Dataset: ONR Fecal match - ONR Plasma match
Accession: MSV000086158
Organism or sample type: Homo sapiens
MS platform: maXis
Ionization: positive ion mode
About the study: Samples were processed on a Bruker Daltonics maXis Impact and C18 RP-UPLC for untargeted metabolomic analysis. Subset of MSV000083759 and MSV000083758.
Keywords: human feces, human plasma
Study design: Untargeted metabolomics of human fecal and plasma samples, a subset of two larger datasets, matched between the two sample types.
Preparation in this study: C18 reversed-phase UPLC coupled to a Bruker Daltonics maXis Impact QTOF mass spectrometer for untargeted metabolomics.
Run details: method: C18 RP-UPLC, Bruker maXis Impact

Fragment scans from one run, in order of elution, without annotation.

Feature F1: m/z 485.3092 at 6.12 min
215.0797 29
483.1798 30
483.2938 134
485.3066 999

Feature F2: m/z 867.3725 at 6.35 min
437.1948 78
438.1974 14
453.1673 999
454.1725 280
455.1695 101
456.1678 30

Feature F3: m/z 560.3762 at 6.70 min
464.2468 67
560.3738 999

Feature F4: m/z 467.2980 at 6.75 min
448.2289 31
464.2746 32
465.2787 123
467.2974 999

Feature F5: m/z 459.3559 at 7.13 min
273.1855 53
399.1769 113
457.2538 75
459.3562 999

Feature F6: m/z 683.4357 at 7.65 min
385.1898 42
683.4361 999

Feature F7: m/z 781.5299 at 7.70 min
343.2216 11
781.5283 999

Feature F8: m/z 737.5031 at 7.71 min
737.3531 8
737.5015 999

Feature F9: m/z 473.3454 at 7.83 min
121.0987 55
140.0368 999
343.2292 46
438.3437 46
473.3437 642

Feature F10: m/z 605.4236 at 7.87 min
140.0656 48
315.1910 53
317.2083 125
343.2236 84
605.4244 999

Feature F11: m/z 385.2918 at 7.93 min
80.9490 39
297.2797 105
298.2839 37
337.2024 60
355.2160 68
385.2937 999

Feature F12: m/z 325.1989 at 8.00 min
186.2218 463
323.1493 122
325.1976 999

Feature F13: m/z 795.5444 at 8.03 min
343.2248 10
793.4848 10
795.5450 999

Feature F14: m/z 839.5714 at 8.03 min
343.2234 41
839.5717 999

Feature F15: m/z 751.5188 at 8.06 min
751.5175 999

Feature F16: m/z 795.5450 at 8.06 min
793.5016 23
795.5433 999

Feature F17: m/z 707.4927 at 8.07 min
707.4918 999

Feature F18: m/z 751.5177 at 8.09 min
343.2192 55
751.5170 999

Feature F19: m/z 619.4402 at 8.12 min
393.9718 173
413.9777 111
415.9721 111
455.9873 176
475.9936 197
477.9896 325
540.0062 909
541.0085 91
558.0170 305
619.4398 999

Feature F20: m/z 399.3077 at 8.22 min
115.9578 25
116.9712 29
311.2902 86
312.3003 19
343.2209 137
344.2212 34
379.3139 23
399.3088 999

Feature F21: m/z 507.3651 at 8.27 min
80.9475 81
227.1241 147
339.2502 999
340.2540 153
375.1675 133
453.2157 417
454.2215 55
489.3599 57
505.3486 168
507.3636 239

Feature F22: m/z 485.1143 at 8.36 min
135.1183 74
153.1267 236
171.1375 50
263.0481 260
319.1100 691
320.1152 80
375.1722 999
376.1746 163
431.2342 88
485.1121 169

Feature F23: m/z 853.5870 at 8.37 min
343.2211 50
853.5900 999

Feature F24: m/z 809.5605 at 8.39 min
177.1116 16
343.2228 21
511.3413 29
809.5600 999

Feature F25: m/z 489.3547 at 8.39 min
133.0990 56
153.1290 58
263.0462 209
264.0512 57
319.1123 308
320.1182 57
375.1737 358
376.1754 130
487.3474 133
489.3549 999

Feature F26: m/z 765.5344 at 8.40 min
765.4158 14
765.5338 999

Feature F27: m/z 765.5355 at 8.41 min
376.3171 11
765.5335 999

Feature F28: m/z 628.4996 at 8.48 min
89.0612 255
95.0850 265
133.0853 718
371.2374 249
416.2610 255
625.0391 999

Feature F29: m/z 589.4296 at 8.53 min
80.9494 46
519.2592 89
533.3813 46
558.0193 87
587.5417 152
589.4276 999

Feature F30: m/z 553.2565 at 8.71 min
419.1871 55
550.6277 204
551.6317 90
553.2543 999
